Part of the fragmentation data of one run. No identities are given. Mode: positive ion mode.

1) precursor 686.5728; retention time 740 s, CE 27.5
MZ 91.9531 INT 100, MZ 376.9045 INT 38, MZ 579.3323 INT 35, MZ 437.1354 INT 34, MZ 110.1441 INT 31, MZ 221.1410 INT 30, MZ 58.9286 INT 29

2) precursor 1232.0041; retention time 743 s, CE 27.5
MZ 665.5148 INT 100, MZ 91.9538 INT 33, MZ 664.4860 INT 15, MZ 146.9822 INT 15, MZ 317.6591 INT 15, MZ 309.3412 INT 15

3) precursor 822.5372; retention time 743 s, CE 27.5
MZ 184.0740 INT 100, MZ 146.9822 INT 81, MZ 639.5344 INT 44, MZ 86.0967 INT 31, MZ 617.5521 INT 16, MZ 763.5288 INT 10, MZ 465.2395 INT 3, MZ 81.0701 INT 3, MZ 71.0590 INT 2, MZ 95.0859 INT 2

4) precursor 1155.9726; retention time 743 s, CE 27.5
MZ 589.4849 INT 100, MZ 91.9503 INT 66, MZ 615.4929 INT 30, MZ 432.0947 INT 23, MZ 1008.3071 INT 22, MZ 325.7758 INT 19, MZ 553.6205 INT 18

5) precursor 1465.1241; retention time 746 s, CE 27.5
MZ 264.2700 INT 100, MZ 146.9820 INT 92, MZ 639.5276 INT 51, MZ 640.5358 INT 47, MZ 204.0874 INT 44, MZ 763.5179 INT 32, MZ 617.5523 INT 28, MZ 186.0768 INT 22, MZ 764.5272 INT 19, MZ 272.7859 INT 18, MZ 265.2723 INT 17, MZ 617.8633 INT 17, MZ 725.4846 INT 17, MZ 590.7455 INT 16, MZ 196.9518 INT 16, MZ 389.9803 INT 16, MZ 144.0666 INT 16, MZ 646.2451 INT 15, MZ 185.9003 INT 15

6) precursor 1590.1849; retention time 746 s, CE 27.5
MZ 184.0739 INT 100, MZ 1026.6301 INT 9, MZ 185.0777 INT 9, MZ 1198.7816 INT 9, MZ 1227.7983 INT 8, MZ 1280.5706 INT 8, MZ 360.3173 INT 6, MZ 445.1881 INT 6, MZ 369.4937 INT 6, MZ 244.2498 INT 6, MZ 125.9488 INT 4

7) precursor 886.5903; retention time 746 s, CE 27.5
MZ 759.5323 INT 100, MZ 146.9824 INT 71, MZ 86.0966 INT 64, MZ 635.5388 INT 60, MZ 91.9528 INT 48, MZ 703.5643 INT 40, MZ 818.5984 INT 24, MZ 397.2541 INT 22, MZ 879.5484 INT 21, MZ 348.2768 INT 20, MZ 91.9474 INT 19, MZ 459.5590 INT 18, MZ 78.0110 INT 16

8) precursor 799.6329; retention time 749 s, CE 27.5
MZ 184.0740 INT 100, MZ 185.0776 INT 23, MZ 186.0780 INT 13, MZ 86.0967 INT 4, MZ 91.9540 INT 2, MZ 187.0812 INT 2

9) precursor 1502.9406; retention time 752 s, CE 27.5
MZ 204.0874 INT 100, MZ 186.0769 INT 47, MZ 264.2693 INT 46, MZ 265.2738 INT 31, MZ 205.0900 INT 29, MZ 144.0659 INT 26, MZ 126.0553 INT 21, MZ 138.0556 INT 18, MZ 290.0882 INT 14, MZ 168.0665 INT 12, MZ 632.6310 INT 11, MZ 631.6214 INT 11, MZ 187.0804 INT 11, MZ 858.3409 INT 8, MZ 206.0928 INT 8, MZ 534.1644 INT 8, MZ 651.5320 INT 8, MZ 1323.1680 INT 8, MZ 754.7372 INT 7, MZ 291.0909 INT 7, MZ 1205.1809 INT 7, MZ 278.9846 INT 7, MZ 159.1963 INT 6, MZ 118.5599 INT 6, MZ 149.6557 INT 5, MZ 114.3903 INT 5

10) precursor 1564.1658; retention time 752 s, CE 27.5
MZ 184.0739 INT 100, MZ 1197.8070 INT 5, MZ 812.6111 INT 4, MZ 1198.7935 INT 4, MZ 863.5476 INT 3, MZ 851.7490 INT 3, MZ 321.8637 INT 2, MZ 429.5715 INT 2, MZ 461.7553 INT 2

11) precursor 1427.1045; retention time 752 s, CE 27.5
MZ 651.5356 INT 100, MZ 146.9825 INT 37, MZ 775.5259 INT 30, MZ 834.6093 INT 26, MZ 629.5511 INT 12, MZ 341.3055 INT 10, MZ 813.6780 INT 6, MZ 476.0524 INT 6, MZ 148.0205 INT 5, MZ 765.3253 INT 5, MZ 244.0375 INT 5, MZ 436.6691 INT 5

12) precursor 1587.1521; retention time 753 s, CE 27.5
MZ 651.5338 INT 100, MZ 652.5381 INT 55, MZ 146.9816 INT 33, MZ 184.0735 INT 33, MZ 775.5296 INT 32, MZ 1197.8010 INT 22, MZ 835.5960 INT 20, MZ 1198.8103 INT 19, MZ 834.5929 INT 17, MZ 629.5551 INT 16, MZ 1498.8613 INT 12, MZ 500.4300 INT 10, MZ 258.4064 INT 8, MZ 264.0472 INT 8, MZ 206.8728 INT 7, MZ 217.7396 INT 6, MZ 154.9327 INT 6, MZ 145.0506 INT 6

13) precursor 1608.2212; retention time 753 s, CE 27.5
MZ 184.0739 INT 100, MZ 651.5331 INT 47, MZ 146.9819 INT 13, MZ 834.6083 INT 13, MZ 775.5276 INT 12, MZ 732.9587 INT 7, MZ 1528.2820 INT 6, MZ 523.4647 INT 6, MZ 217.8042 INT 5, MZ 554.0170 INT 5, MZ 223.9698 INT 5, MZ 259.4050 INT 4, MZ 130.3641 INT 4, MZ 121.4465 INT 3

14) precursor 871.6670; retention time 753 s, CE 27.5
MZ 184.0737 INT 100, MZ 91.9494 INT 32, MZ 688.5658 INT 16, MZ 146.9820 INT 15, MZ 839.7805 INT 11, MZ 732.7460 INT 11, MZ 67.0336 INT 10, MZ 91.1240 INT 10, MZ 199.2333 INT 9

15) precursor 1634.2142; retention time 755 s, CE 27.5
MZ 651.5290 INT 100, MZ 146.9816 INT 85, MZ 639.5369 INT 70, MZ 652.5400 INT 65, MZ 184.0736 INT 55, MZ 775.5332 INT 47, MZ 823.6149 INT 34, MZ 822.5935 INT 27, MZ 763.5207 INT 26, MZ 640.5437 INT 24, MZ 547.1440 INT 21, MZ 516.1138 INT 20, MZ 182.7677 INT 16, MZ 228.2746 INT 16, MZ 143.7245 INT 14, MZ 115.7878 INT 13, MZ 137.5950 INT 13, MZ 149.0501 INT 12

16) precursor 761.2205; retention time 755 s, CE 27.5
MZ 184.0740 INT 100, MZ 299.0624 INT 35, MZ 167.0560 INT 31, MZ 300.0630 INT 31, MZ 91.0577 INT 26, MZ 301.0601 INT 24, MZ 361.0273 INT 20, MZ 360.0293 INT 19, MZ 239.0957 INT 15, MZ 359.0300 INT 12, MZ 73.0469 INT 11, MZ 225.0437 INT 11, MZ 362.0274 INT 10, MZ 302.0602 INT 10, MZ 240.0967 INT 9, MZ 417.0357 INT 9, MZ 149.0453 INT 8, MZ 241.0934 INT 8, MZ 168.0560 INT 8, MZ 356.0707 INT 7, MZ 185.0775 INT 7, MZ 418.0382 INT 7, MZ 416.0371 INT 7, MZ 355.0708 INT 6, MZ 169.0522 INT 6, MZ 346.9761 INT 6, MZ 226.0437 INT 5, MZ 114.0740 INT 5

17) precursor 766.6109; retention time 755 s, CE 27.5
MZ 184.0740 INT 100, MZ 86.0966 INT 4, MZ 91.9537 INT 2

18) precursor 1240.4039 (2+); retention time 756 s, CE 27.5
MZ 651.5349 INT 100, MZ 775.5269 INT 54, MZ 834.6006 INT 50, MZ 652.5382 INT 29, MZ 776.5374 INT 18, MZ 629.5544 INT 10, MZ 835.6039 INT 9, MZ 1258.2979 INT 6, MZ 250.6586 INT 5, MZ 316.9378 INT 5, MZ 213.0851 INT 4, MZ 222.2185 INT 4

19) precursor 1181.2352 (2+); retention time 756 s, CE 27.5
MZ 1197.8036 INT 100, MZ 651.5318 INT 73, MZ 1198.8175 INT 49, MZ 652.5417 INT 38, MZ 834.6052 INT 31, MZ 1526.8770 INT 25, MZ 835.6047 INT 20, MZ 2112.8376 INT 19, MZ 352.0646 INT 17, MZ 1527.8845 INT 15, MZ 1668.8373 INT 15, MZ 775.5301 INT 15, MZ 776.5392 INT 14, MZ 843.0507 INT 14, MZ 449.2253 INT 11, MZ 372.9815 INT 10, MZ 197.4271 INT 9, MZ 191.7014 INT 8, MZ 211.9227 INT 8, MZ 170.7932 INT 8

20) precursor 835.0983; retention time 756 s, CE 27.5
MZ 146.9822 INT 100, MZ 651.5339 INT 88, MZ 86.0967 INT 45, MZ 652.5389 INT 28, MZ 341.3072 INT 13, MZ 775.5225 INT 9, MZ 629.5507 INT 8, MZ 184.0737 INT 5, MZ 91.9487 INT 5, MZ 491.2563 INT 4, MZ 651.4246 INT 4, MZ 67.0546 INT 4, MZ 91.9546 INT 3, MZ 71.0861 INT 3, MZ 81.0703 INT 3, MZ 95.0860 INT 3, MZ 241.8510 INT 3, MZ 235.2895 INT 3, MZ 207.9575 INT 3, MZ 304.1693 INT 2, MZ 185.0493 INT 2

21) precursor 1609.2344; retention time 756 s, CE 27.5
MZ 184.0739 INT 100, MZ 651.5375 INT 47, MZ 652.5389 INT 28, MZ 146.9819 INT 15, MZ 775.5308 INT 15, MZ 300.5616 INT 11, MZ 295.6364 INT 11, MZ 214.3534 INT 10, MZ 302.4209 INT 9, MZ 205.3703 INT 9, MZ 190.8596 INT 9, MZ 122.3732 INT 8, MZ 162.5539 INT 7, MZ 115.6659 INT 6

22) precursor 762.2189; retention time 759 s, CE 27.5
MZ 184.0740 INT 100, MZ 86.0967 INT 4, MZ 301.0605 INT 3, MZ 299.0634 INT 2, MZ 361.0287 INT 2

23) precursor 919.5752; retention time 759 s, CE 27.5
MZ 651.5352 INT 100, MZ 146.9824 INT 46, MZ 86.0967 INT 29, MZ 91.9541 INT 26, MZ 775.5286 INT 25, MZ 834.6001 INT 24, MZ 91.9482 INT 23, MZ 846.7934 INT 13, MZ 526.6255 INT 12, MZ 137.1130 INT 12, MZ 633.5345 INT 12, MZ 779.4763 INT 11, MZ 759.2573 INT 11, MZ 656.8796 INT 11

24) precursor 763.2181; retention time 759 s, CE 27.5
MZ 184.0740 INT 100, MZ 185.0774 INT 6, MZ 86.0966 INT 4

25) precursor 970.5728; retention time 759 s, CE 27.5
MZ 651.5336 INT 100, MZ 146.9824 INT 52, MZ 91.9540 INT 41, MZ 775.5233 INT 37, MZ 834.5971 INT 31, MZ 86.0969 INT 30, MZ 91.9477 INT 20, MZ 346.9206 INT 8, MZ 92.0112 INT 7, MZ 89.1022 INT 7, MZ 84.0188 INT 7, MZ 86.9135 INT 7, MZ 70.0882 INT 6

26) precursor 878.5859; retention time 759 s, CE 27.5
MZ 146.9823 INT 100, MZ 627.5327 INT 73, MZ 86.0967 INT 39, MZ 810.6000 INT 34, MZ 751.5270 INT 33, MZ 91.9506 INT 29, MZ 605.5500 INT 18, MZ 749.1564 INT 8, MZ 691.3835 INT 8, MZ 228.9381 INT 8, MZ 407.0476 INT 7, MZ 80.9104 INT 7, MZ 100.0449 INT 6

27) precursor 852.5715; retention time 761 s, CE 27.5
MZ 146.9821 INT 100, MZ 601.5182 INT 48, MZ 86.0967 INT 33, MZ 184.0739 INT 29, MZ 725.5119 INT 25, MZ 784.5887 INT 19, MZ 579.5338 INT 16, MZ 91.9515 INT 16, MZ 610.7259 INT 5, MZ 314.6577 INT 4, MZ 559.9288 INT 4, MZ 238.9195 INT 4, MZ 761.1640 INT 4

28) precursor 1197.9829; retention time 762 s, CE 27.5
MZ 615.4978 INT 100, MZ 605.4750 INT 63, MZ 91.9511 INT 52, MZ 146.9827 INT 14, MZ 513.4091 INT 12, MZ 567.7089 INT 12, MZ 596.2830 INT 11, MZ 437.2133 INT 11, MZ 86.0774 INT 10

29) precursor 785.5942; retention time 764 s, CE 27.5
MZ 184.0740 INT 100, MZ 146.9823 INT 11, MZ 86.0967 INT 6, MZ 602.5219 INT 3, MZ 580.5416 INT 2

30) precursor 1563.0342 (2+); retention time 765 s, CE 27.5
MZ 2498.9731 INT 100, MZ 1502.4835 INT 93, MZ 1506.7494 INT 88, MZ 939.9313 INT 86, MZ 639.4347 INT 81, MZ 988.1721 INT 79, MZ 440.3701 INT 70, MZ 262.7587 INT 56

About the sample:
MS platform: Thermo Q Exactive Orbitrap
Run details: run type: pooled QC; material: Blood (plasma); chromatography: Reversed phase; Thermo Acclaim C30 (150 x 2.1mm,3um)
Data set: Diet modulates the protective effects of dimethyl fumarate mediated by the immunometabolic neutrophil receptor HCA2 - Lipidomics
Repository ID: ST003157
